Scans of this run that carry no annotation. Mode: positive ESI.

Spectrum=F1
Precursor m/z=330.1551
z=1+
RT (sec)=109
          m/z интенсивность
===========================
      111.043           568
      186.108          1263
      207.250          1425
      245.004           928
      253.169          1030
      258.230           557
      267.093          1248
      270.218          1019
      271.040           891
      272.220           598
      285.254           680
      295.228          1729
      312.289          2446
      313.122         10000

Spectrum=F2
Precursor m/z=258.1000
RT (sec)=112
          m/z интенсивность
===========================
      149.131           160
      158.135           508
      173.087           210
      184.068           192
      192.109           161
      198.253           448
      199.022           231
      213.054          1880
      223.192          1104
      224.214           239
      229.246           202
      240.214          2325
      241.091         10000
      258.101          5430

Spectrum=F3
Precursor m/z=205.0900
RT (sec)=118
          m/z интенсивность
===========================
       97.097           630
      121.079          1110
      142.992           412
      145.042          3140
      147.089          8984
      149.104          5850
      162.179           308
      163.935          1075
      170.100           584
      174.976          1505
      177.206          4297
      177.968          1508
      187.196         10000
      188.139          1770

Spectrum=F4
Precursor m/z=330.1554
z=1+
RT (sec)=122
          m/z интенсивность
===========================
      169.221           835
      175.216           466
      186.093          1848
      195.136           450
      207.143           862
      253.194          1526
      267.258           562
      270.222           899
      272.185           837
      285.264           625
      294.979          1875
      311.340          1135
      312.202          3386
      313.150         10000

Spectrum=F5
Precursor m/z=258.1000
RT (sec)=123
          m/z интенсивность
===========================
      113.017           198
      140.043           238
      169.049           313
      186.222           187
      194.196           183
      198.043           652
      199.132           246
      212.124           206
      213.063           447
      213.894           466
      216.162           194
      223.113           949
      240.207          1733
      241.182         10000

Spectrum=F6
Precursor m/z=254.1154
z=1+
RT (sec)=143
          m/z интенсивность
===========================
      103.124           488
      114.103           652
      133.119           313
      148.150           357
      194.114          2057
      195.143           406
      196.194           349
      208.183           895
      209.242           343
      219.198           862
      226.216           419
      236.169          3391
      237.203           999
      254.114         10000

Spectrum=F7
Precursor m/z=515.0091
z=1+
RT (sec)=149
          m/z интенсивность
===========================
      104.992          3318
      186.996         10000
      268.999          4871

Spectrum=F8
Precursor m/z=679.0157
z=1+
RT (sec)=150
          m/z интенсивность
===========================
      104.992          1066
      186.996          4810
      268.999         10000
      351.003           163

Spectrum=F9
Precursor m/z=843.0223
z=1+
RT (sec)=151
          m/z интенсивность
===========================
      433.039           107
      514.951          1792
      596.910           609
      677.569           244
      678.912         10000
      759.305           102
      760.913          4182

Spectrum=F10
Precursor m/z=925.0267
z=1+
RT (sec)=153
          m/z интенсивность
===========================
      433.015           101
      515.036           276
      597.035          1008
      678.967           627
      760.938         10000
      761.553           215
      841.754           369
      843.012          8638

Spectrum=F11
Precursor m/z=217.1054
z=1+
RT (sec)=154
          m/z интенсивность
===========================
       99.012          1259
      107.122          1241
      111.096          1955
      121.084          2042
      127.090           877
      129.079           925
      135.166          6909
      157.127          4652
      160.164           690
      160.995           659
      173.160          3771
      175.208          4161
      199.135         10000
      203.009          1822

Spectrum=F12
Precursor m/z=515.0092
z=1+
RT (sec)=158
          m/z интенсивность
===========================
      104.992          3186
      186.996         10000
      268.999          4924

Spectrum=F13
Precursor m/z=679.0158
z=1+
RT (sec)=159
          m/z интенсивность
===========================
      104.992          1035
      186.996          4661
      268.999         10000
      351.003           150

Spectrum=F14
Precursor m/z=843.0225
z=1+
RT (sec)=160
          m/z интенсивность
===========================
      514.395           122
      515.005          1656
      596.963           553
      677.195           188
      678.919         10000
      759.424           116
      760.960          3796

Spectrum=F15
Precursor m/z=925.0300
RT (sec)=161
          m/z интенсивность
===========================
      514.916           253
      596.922          1025
      678.937           895
      759.577           409
      760.936         10000
      761.585           206
      842.114           817
      842.976          8213

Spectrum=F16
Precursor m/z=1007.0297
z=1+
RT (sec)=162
          m/z интенсивность
===========================
      515.058           123
      679.053           706
      761.068           400
      842.136          1046
      843.073         10000
      924.416           394
      925.065          2018

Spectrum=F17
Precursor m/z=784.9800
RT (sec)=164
          m/z интенсивность
===========================
      128.954          2683
      292.960         10000
      374.964          1831
      456.967           739
      538.972           114

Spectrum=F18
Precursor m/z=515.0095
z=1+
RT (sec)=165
          m/z интенсивность
===========================
      104.992          3301
      186.996         10000
      268.999          4873

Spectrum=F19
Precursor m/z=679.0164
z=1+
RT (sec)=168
          m/z интенсивность
===========================
      104.992          1061
      128.953           133
      186.996          4568
      268.999         10000
      351.001           152

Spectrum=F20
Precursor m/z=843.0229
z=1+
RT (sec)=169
          m/z интенсивность
===========================
      433.043           180
      514.956          1562
      596.979           639
      678.970         10000
      759.623           191
      760.979          4231
      761.609           111

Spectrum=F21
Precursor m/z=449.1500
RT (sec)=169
          m/z интенсивность
===========================
      186.996           107
      202.970           133
      260.993           356
      337.025          3010
      367.183           115
      393.087         10000
      449.148          1385

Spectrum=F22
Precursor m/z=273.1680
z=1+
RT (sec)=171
          m/z интенсивность
===========================
       90.085           106
      114.026           150
      133.071          3457
      140.136           134
      191.107           229
      209.189            98
      213.187           113
      214.231            92
      241.153           131
      245.193           104
      254.297            86
      255.289          1790
      256.141           184
      273.171         10000

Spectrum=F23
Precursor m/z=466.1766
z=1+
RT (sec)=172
          m/z интенсивность
===========================
       95.901           111
      128.954           832
      155.135           127
      177.884           105
      178.823           121
      204.179           155
      222.236           104
      308.271           116
      337.025          2139
      340.882           149
      393.087         10000
      449.149           830
      466.174           356

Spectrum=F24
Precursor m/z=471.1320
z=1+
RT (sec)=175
          m/z интенсивность
===========================
      302.228          1235
      325.223          1022
      339.130          1028
      341.252          1461
      353.075           814
      367.336           856
      383.211          1694
      389.201          1325
      397.308          1384
      411.237          1723
      427.270           886
      452.312          1583
      453.292         10000
      454.346          1713

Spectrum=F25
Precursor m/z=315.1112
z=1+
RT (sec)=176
          m/z интенсивность
===========================
      128.954          1649
      146.093          2302
      187.112          7427
      241.098          4651
      255.113          8166
      255.160          1874
      269.145          1277
      269.190          2587
      269.297          3770
      274.915          1220
      283.108         10000
      294.031          1144
      297.185          2853
      315.108          1214

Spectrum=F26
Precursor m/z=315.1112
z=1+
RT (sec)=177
          m/z интенсивность
===========================
      133.167           895
      165.168          1225
      187.163          3955
      209.231           919
      226.253           898
      255.139          3458
      257.193          1413
      269.185          3120
      273.126          2207
      279.301          1362
      283.134          7967
      287.208          1697
      297.128         10000
      298.174          1502

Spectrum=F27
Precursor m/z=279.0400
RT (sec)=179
          m/z интенсивность
===========================
      120.966           100
      134.118           145
      146.064          8560
      149.024           764
      156.139           103
      174.149          1091
      209.129            87
      219.111           256
      279.040         10000

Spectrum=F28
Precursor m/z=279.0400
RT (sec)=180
          m/z интенсивность
===========================
      123.070           150
      134.062           151
      146.084         10000
      149.093          1073
      174.138          1752
      205.028          5469
      209.226           221
      219.155           414
      221.232           336
      233.223           235
      243.233           352
      247.173           775
      251.167           492
      261.241          1886

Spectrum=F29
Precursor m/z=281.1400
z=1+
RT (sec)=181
          m/z интенсивность
===========================
      148.060           413
      163.095           365
      164.101           275
      173.079           272
      188.090           700
      189.097           712
      204.099           204
      205.106          1783
      206.112          2056
      220.117          4463
      221.123         10000
      248.112           522
      249.118          1130
      281.137           902

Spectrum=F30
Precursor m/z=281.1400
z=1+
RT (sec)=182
          m/z интенсивность
===========================
      148.032           397
      174.194           156
      193.214           198
      204.147           250
      205.102          1825
      206.114          1371
      220.098           847
      221.142          2013
      235.131           188
      245.235           237
      248.137          5146
      249.092         10000
      263.166          1246
      264.081           149

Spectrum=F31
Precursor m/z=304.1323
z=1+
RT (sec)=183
          m/z интенсивность
===========================
      241.111           602
      243.179           631
      244.154          1334
      257.320           522
      261.094           670
      268.218           553
      269.157           880
      271.097           588
      272.060          1111
      276.252           515
      285.161          1392
      286.174          3650
      287.106          6494
      304.133         10000

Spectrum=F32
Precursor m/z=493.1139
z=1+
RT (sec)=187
          m/z интенсивность
===========================
      285.168          2196
      391.191          4015
      393.009          2200
      410.923          1926
      433.155          6106
      435.345          4901
      437.207          4161
      447.340          1955
      449.244          2266
      456.549          3396
      457.349          3010
      474.387          4031
      475.319         10000
      484.372          1935

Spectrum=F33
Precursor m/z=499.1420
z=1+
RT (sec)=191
          m/z интенсивность
===========================
      189.032          2208
      198.149           441
      198.993          1780
      213.008           720
      245.094          3008
      331.087           190
      387.017          3169
      443.079         10000
      499.142           947

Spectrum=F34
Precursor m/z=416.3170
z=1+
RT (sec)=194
          m/z интенсивность
===========================
      172.037            73
      331.156            82
      339.299            74
      342.180            77
      356.291            68
      357.187           179
      358.051            96
      371.180           115
      379.969            65
      381.251           273
      384.292            78
      398.303           484
      399.194          1067
      416.322         10000

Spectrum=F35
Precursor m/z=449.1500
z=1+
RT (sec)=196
          m/z интенсивность
===========================
      128.954           291
      141.066           111
      147.117           436
      159.075           114
      163.015           153
      164.920           117
      165.032           182
      189.166           103
      229.098           300
      260.993          2086
      337.025          6587
      347.122           107
      393.088         10000
      449.144          2048

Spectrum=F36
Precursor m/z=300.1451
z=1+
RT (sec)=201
          m/z интенсивность
===========================
      123.167           241
      143.069           229
      240.201           362
      241.232           242
      254.264           274
      258.254           446
      264.190           792
      268.165           586
      271.198           212
      272.328           204
      281.240           231
      282.185          1536
      283.136          3076
      300.148         10000

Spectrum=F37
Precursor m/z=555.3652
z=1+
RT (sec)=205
          m/z интенсивность
===========================
      140.083           168
      166.167           410
      216.129          1824
      298.188          6685
      341.237          1884
      367.329           123
      416.325           194
      423.309         10000
      495.221           151
      497.270           104
      499.063           118
      537.232           209

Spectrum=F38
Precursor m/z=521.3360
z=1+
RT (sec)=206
          m/z интенсивность
===========================
      401.177           254
      433.302           266
      436.096           182
      445.429           182
      447.464           174
      460.502           192
      461.306           919
      463.187          1615
      477.100           411
      485.354         10000
      486.286           273
      489.362           180
      503.220          1513
      504.334          1381

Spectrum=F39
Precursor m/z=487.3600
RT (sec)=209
          m/z интенсивность
===========================
      102.100           397
      128.173           324
      184.192         10000
      185.180          7949
      186.131           922
      274.199           297
      302.188          1221
      303.200          1846
      304.183           272
      385.310           663
      386.314          2379
      387.362           558
      431.087          1033
      469.355           385

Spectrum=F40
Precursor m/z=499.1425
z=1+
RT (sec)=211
          m/z интенсивность
===========================
      189.032          2588
      198.993          2054
      213.008           140
      245.095          3472
      361.236           135
      387.017          3237
      443.080         10000
      499.142           814

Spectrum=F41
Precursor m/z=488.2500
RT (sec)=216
          m/z интенсивность
===========================
      123.088           606
      159.045           281
      184.226           323
      216.103          9155
      234.117           274
      274.125         10000
      274.753           368
      298.196           868
      356.179           529
      440.162           564
      453.292           252
      470.327           626
      471.338          5156
      482.176          2474

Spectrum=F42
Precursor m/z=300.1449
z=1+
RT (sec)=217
          m/z интенсивность
===========================
      160.102          1541
      237.220           400
      240.164           691
      241.134           929
      254.253          1087
      256.270           387
      257.203           508
      258.221          1067
      264.198          1356
      265.197           584
      268.202          1468
      272.188          1008
      282.311          5821
      283.185         10000

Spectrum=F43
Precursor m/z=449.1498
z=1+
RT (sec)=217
          m/z интенсивность
===========================
      106.058           125
      128.954           181
      132.989           177
      147.117           477
      162.179           134
      260.993          3457
      337.024          5991
      385.474           134
      391.109           158
      392.111          1757
      393.084         10000
      417.818           157
      421.011           140
      444.481           138

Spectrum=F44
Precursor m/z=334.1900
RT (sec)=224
          m/z интенсивность
===========================
       97.065          8547
       99.044          8620
      101.060          5000
      113.060          5531
      115.076          4270
      116.053          6460
      127.076          2857
      131.070          7704
      169.086          6032
      171.104          2916
      200.248          3157
      206.111          7425
      207.118          5335
      316.200         10000

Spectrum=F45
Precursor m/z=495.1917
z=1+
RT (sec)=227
          m/z интенсивность
===========================
      313.144           206
      369.174          1534
      370.215           125
      383.060           124
      435.297           138
      437.255           122
      439.116         10000
      440.082           536
      477.209           272

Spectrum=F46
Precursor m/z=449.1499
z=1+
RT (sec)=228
          m/z интенсивность
===========================
      128.954           179
      141.859           133
      147.118           346
      163.015           197
      229.030           124
      260.993          2381
      269.131           283
      310.205           187
      336.045           147
      337.024          5582
      346.694           118
      391.109           227
      392.111          1253
      393.085         10000

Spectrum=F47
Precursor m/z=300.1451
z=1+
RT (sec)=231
          m/z интенсивность
===========================
      160.074          9597
      164.149           501
      200.202           520
      207.107           492
      240.290          1655
      241.010           873
      242.239           849
      259.161           575
      264.326           788
      265.259           982
      268.251           827
      272.311          1200
      282.211          6726
      283.178         10000

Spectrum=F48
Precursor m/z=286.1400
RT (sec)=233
          m/z интенсивность
===========================
      104.071           483
      112.076           359
      128.082           441
      135.044           812
      146.093           419
      147.099          4863
      173.060           168
      201.055         10000

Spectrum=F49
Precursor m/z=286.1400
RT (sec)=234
          m/z интенсивность
===========================
      104.096           259
      128.161           363
      146.159           303
      147.044          2292
      158.196           210
      183.196           144
      201.044         10000
      202.151           183
      216.084           140
      226.189           208
      250.062           163
      256.177           980
      268.266           845
      269.181           615

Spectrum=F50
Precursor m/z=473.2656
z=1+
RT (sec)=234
          m/z интенсивность
===========================
      121.065          5285
      131.070          1590
      133.086         10000
      165.091          3313
      177.111          2795
      247.206          2624
      267.123          1459
      291.233          2399
      341.161          1303
      357.149          1610
      409.177          1856
      413.131          6186
      414.137          1470
      431.143          2232

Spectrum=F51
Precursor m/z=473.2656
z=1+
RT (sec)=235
          m/z интенсивность
===========================
      352.947           401
      385.169           381
      388.068           329
      413.134          1327
      414.183           321
      415.195           366
      417.190           425
      419.817           377
      425.329          4128
      427.325           285
      437.149           334
      454.484           561
      455.309          1436
      467.329         10000

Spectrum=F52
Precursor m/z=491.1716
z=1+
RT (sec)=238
          m/z интенсивность
===========================
      353.201           250
      393.051          1892
      435.077          2908
      448.278           512
      449.099         10000
      450.001           135
      473.246           200
      474.130           247

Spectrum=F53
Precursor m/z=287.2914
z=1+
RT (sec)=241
          m/z интенсивность
===========================
      104.072          1076
      105.146           156
      128.077          1475
      147.080         10000
      148.088           165
      259.253           104
      269.124           404

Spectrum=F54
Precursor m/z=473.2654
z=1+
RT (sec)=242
          m/z интенсивность
===========================
      329.194           265
      360.268           347
      385.242           237
      413.274           396
      415.269           523
      419.686           257
      425.455          4353
      427.418           464
      454.547           344
      455.345           961
      456.162           230
      461.779           403
      467.413         10000
      468.188           222

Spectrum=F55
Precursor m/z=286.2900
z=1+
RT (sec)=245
          m/z интенсивность
===========================
      104.062          1173
      128.061          1514
      146.095           839
      147.048         10000
      148.114           120
      201.047           652
      244.277           129
      268.216           100
      269.279           130

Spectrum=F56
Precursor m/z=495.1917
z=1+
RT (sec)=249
          m/z интенсивность
===========================
      194.997           129
      313.106           201
      369.146          1417
      383.045           120
      439.081         10000
      440.016           179
      477.295           103

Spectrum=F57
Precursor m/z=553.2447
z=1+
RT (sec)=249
          m/z интенсивность
===========================
       95.084           664
      133.087           704
      151.043           605
      191.074           575
      289.691           627
      291.979           568
      313.118           938
      325.164           693
      350.155           657
      368.410           666
      369.183          1517
      405.115           625
      439.129          3778
      495.191         10000

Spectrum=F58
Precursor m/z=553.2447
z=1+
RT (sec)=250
          m/z интенсивность
===========================
      323.312           192
      423.360           385
      465.260           445
      481.062           457
      493.081          1267
      495.214         10000
      505.749           197
      517.193           247
      521.322           229
      534.365           352
      535.311          1203
      536.256           242
      544.195           252
      544.906           202

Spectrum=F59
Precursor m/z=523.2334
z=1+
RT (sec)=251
          m/z интенсивность
===========================
       95.086         10000
      101.093          3672
      109.101          5743
      111.117          4450
      123.117          4148
      160.044          3512
      195.949          3479
      249.112          4423
      287.864          3497
      293.958          3808
      301.888          3988
      387.194          5263
      433.154          7462
      465.178          6941

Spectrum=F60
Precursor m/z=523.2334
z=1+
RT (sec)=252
          m/z интенсивность
===========================
      335.240           875
      337.157           990
      373.075           788
      393.280          1262
      435.207          1016
      463.199          9553
      464.493          1013
      465.165         10000
      487.280          1376
      505.089          7667
      506.226          3947
      514.187           894
      514.956           787
      517.193          1534

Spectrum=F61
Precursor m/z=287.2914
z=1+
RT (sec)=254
          m/z интенсивность
===========================
      104.070          1483
      128.063          1397
      147.071         10000
      177.160           602
      201.150           505
      213.138           348
      227.175           752
      231.119           361
      241.203           445
      243.301           322
      245.111          1068
      251.205           500
      259.171           795
      269.123          4630

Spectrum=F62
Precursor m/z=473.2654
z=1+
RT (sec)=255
          m/z интенсивность
===========================
      341.255           264
      343.165           354
      371.139           450
      372.174           942
      373.254           500
      413.183           307
      415.175           471
      425.368          3650
      426.291           522
      436.978           263
      455.257          1028
      456.278           534
      467.385         10000
      468.151           359

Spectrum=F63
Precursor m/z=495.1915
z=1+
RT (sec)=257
          m/z интенсивность
===========================
      313.119           206
      369.192          1425
      383.035           124
      439.110         10000
      439.839           310

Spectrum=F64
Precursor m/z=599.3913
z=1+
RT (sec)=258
          m/z интенсивность
===========================
      158.997           636
      166.135           656
      184.157          3459
      202.057           402
      216.091          9644
      298.164         10000
      302.150          3862
      385.231          5986
      416.165          3943
      424.278           514
      467.310          8516
      499.254          3904
      538.314           585
      581.427           457

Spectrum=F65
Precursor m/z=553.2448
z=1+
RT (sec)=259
          m/z интенсивность
===========================
      251.254           171
      423.229           262
      465.253           171
      466.363           178
      493.188           728
      495.158         10000
      496.051           178
      505.784           341
      507.148           202
      517.051           275
      534.437           338
      535.289           981
      544.181           395
      544.876           272

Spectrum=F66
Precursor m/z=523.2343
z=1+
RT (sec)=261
          m/z интенсивность
===========================
      321.194           477
      385.317           462
      423.250           392
      435.211           345
      449.369           450
      461.146           356
      463.135          4360
      464.453          1173
      465.224         10000
      467.114           848
      487.224           638
      505.073          3096
      506.241           592
      517.132           618

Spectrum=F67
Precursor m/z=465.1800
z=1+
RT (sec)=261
          m/z интенсивность
===========================
      117.010           504
      181.027           468
      275.009           612
      313.121           494
      321.030           647
      331.131         10000
      369.184          1534
      377.092          4133
      387.194          5889
      408.106           920
      409.113          2235
      433.155          9956
      447.171           447
      465.179          1854

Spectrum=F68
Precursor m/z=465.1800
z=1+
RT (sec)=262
          m/z интенсивность
===========================
      331.195           442
      377.106           283
      387.194          6313
      407.192           485
      408.166          2101
      409.142          4802
      433.172         10000
      434.037           121
      447.254           156
      448.259           246

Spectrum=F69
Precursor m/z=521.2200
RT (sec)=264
          m/z интенсивность
===========================
      303.081          1376
      391.760          1436
      401.209          3530
      421.044          2705
      444.240          1811
      461.182          4043
      462.446          1175
      463.338          3013
      465.226          3504
      479.267          1131
      485.235          2367
      503.277         10000
      504.233          3628
      515.232          1612

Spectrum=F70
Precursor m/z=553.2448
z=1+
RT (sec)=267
          m/z интенсивность
===========================
      240.090           629
      240.854           622
      369.183          2357
      387.651           591
      439.129          4285
      470.474           728
      480.882           661
      495.191         10000

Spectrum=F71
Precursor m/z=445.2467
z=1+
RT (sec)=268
          m/z интенсивность
===========================
      206.082          1658
      305.152          1051
      313.237          1694
      333.136          2026
      341.042          1369
      362.987          1122
      385.097          2820
      387.215          3300
      389.208          1740
      410.242           980
      426.436          1353
      427.288          7508
      428.446          4372
      429.154         10000

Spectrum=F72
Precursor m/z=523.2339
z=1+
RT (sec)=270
          m/z интенсивность
===========================
      365.179           548
      385.212           467
      449.110           729
      459.883           646
      463.214          4731
      464.526          1615
      465.142         10000
      467.147           585
      477.384           495
      479.212           580
      486.677           550
      505.191          2593
      506.475           501
      516.994           756

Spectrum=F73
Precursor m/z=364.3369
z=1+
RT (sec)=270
          m/z интенсивность
===========================
      134.091           582
      163.117          2069
      164.123          6343
      191.112           538
      192.096           661
      192.118           757
      205.106          4927
      206.112         10000
      207.118          2239
      224.145          5884
      303.310          2087
      304.316          6357
      332.311           434
      346.328           446

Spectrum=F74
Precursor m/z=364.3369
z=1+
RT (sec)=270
          m/z интенсивность
===========================
      205.151           699
      206.133           940
      207.149           146
      223.263           732
      224.144          9990
      225.117           535
      303.325          1223
      304.300          2498
      330.350           458
      331.353          5024
      332.288         10000
      344.307           399
      345.347          1748
      346.306          1694

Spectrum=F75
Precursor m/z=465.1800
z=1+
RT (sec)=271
          m/z интенсивность
===========================
      331.151           413
      369.163           132
      377.103           278
      387.160          6235
      387.762           167
      407.203           211
      408.153           696
      409.101          3250
      433.112         10000
      434.030           155
      447.230           165

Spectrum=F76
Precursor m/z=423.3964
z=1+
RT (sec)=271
          m/z интенсивность
===========================
      128.090           769
      130.888           644
      137.818           694
      152.122           642
      206.002           701
      240.233         10000
      253.154           753
      281.969           869
      302.028           678
      311.085          1216
      335.177           704
      367.145          1311
      417.949           660
      420.411           640

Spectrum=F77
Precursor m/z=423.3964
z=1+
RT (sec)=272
          m/z интенсивность
===========================
      240.245          9616
      251.064           913
      293.224          1621
      335.236          2771
      361.209           933
      363.160          3111
      365.240          3655
      367.201          4441
      379.146          1363
      387.374          1451
      391.386           973
      395.116          1018
      405.243         10000
      406.207          2484

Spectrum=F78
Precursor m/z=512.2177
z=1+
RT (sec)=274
          m/z интенсивность
===========================
      341.246           366
      427.515           292
      440.362           732
      441.441           326
      452.223          1044
      453.404           396
      467.227           255
      468.163           383
      469.927           277
      476.205           498
      477.328           496
      494.234          2480
      495.265         10000
      496.191           267

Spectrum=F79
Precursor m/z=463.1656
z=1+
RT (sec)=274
          m/z интенсивность
===========================
      275.109           110
      351.245           115
      403.164           187
      405.279           327
      406.206          1100
      407.095         10000
      407.981           121
      445.310           498
      446.272           110

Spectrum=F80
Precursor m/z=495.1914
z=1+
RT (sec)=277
          m/z интенсивность
===========================
      195.064           221
      313.146           162
      369.189          1147
      439.149         10000
      440.118           471
      478.179           113

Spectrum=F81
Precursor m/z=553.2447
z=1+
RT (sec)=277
          m/z интенсивность
===========================
      280.867           138
      293.233           132
      425.247           147
      474.934           133
      491.410           222
      493.188           438
      495.136         10000
      495.856           236
      500.396           486
      507.534           114
      517.130           241
      527.427           240
      535.086           667
      544.820          1261

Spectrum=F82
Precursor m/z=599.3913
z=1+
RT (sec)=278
          m/z интенсивность
===========================
      166.137           468
      184.161          5059
      216.048          1342
      298.157         10000
      299.149           413
      302.247           654
      385.226          2139
      467.325          1125
      499.246          2576
      539.223           509
      543.157          1549
      581.217           851
      582.279           443
      590.139           368

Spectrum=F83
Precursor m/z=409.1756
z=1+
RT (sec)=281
          m/z интенсивность
===========================
      123.046          1105
      269.207           795
      295.216           795
      309.192           924
      321.199          1123
      335.310           748
      349.053          4473
      351.105          2739
      363.252           670
      373.170          1310
      381.048           826
      390.330          1879
      391.203         10000
      392.096           830

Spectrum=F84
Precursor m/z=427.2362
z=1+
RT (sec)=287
          m/z интенсивность
===========================
      185.188          3147
      203.257          1816
      209.040          1366
      269.330          3242
      295.293          2649
      297.220          2257
      315.233          7988
      353.220          1906
      367.160          5264
      369.223          1348
      383.033          1242
      391.316          1395
      409.153         10000
      410.355          4241

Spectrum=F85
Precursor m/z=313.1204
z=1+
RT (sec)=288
          m/z интенсивность
===========================
       83.090          6138
      138.115          4795
      139.091           663
      153.115           973
      175.017          2673
      225.222           215
      227.003           823
      231.061           286
      239.131           245
      252.939           308
      257.014         10000
      267.188           377
      283.109           299
      295.151          1237

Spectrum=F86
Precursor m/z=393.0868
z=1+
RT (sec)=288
          m/z интенсивность
===========================
      141.070           111
      151.016           216
      163.016           541
      175.016           253
      239.047           378
      337.025         10000
      393.087          9561

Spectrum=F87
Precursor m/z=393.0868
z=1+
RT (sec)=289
          m/z интенсивность
===========================
      182.095           507
      337.034         10000
      374.432           171
      375.265           460

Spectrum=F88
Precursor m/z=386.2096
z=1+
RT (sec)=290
          m/z интенсивность
===========================
      176.986           207
      230.027           190
      312.120           190
      323.276           203
      326.005           833
      327.029           249
      328.232           226
      330.109           242
      333.387           170
      341.085           374
      350.171           646
      351.182           445
      368.400          1890
      369.136         10000

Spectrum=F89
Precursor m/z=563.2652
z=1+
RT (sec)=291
          m/z интенсивность
===========================
      462.173           105
      488.161          2003
      520.139           393
      521.124          2700
      546.120         10000

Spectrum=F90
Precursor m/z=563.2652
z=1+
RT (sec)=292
          m/z интенсивность
===========================
      387.190           293
      443.280           332
      449.317           285
      451.271           351
      503.171          1113
      505.241           922
      507.186          3005
      519.119           352
      521.219           536
      527.331           284
      544.451           603
      545.547          3279
      546.177         10000
      547.167          1438

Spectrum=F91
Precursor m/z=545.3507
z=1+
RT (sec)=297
          m/z интенсивность
===========================
      341.247          2181
      425.289          2046
      458.971          2576
      469.162          3412
      475.201          2182
      485.134          8212
      487.116          8176
      488.142          9504
      489.185         10000
      503.079          2987
      510.782          2155
      526.673          4196
      527.437          6287
      528.349          7739

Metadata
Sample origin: Homo sapiens
MS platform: LTQ Velos ETD
Material: cerebrospinal fluid
Method: LC-MS/MS lipidomics, positive mode
Clinical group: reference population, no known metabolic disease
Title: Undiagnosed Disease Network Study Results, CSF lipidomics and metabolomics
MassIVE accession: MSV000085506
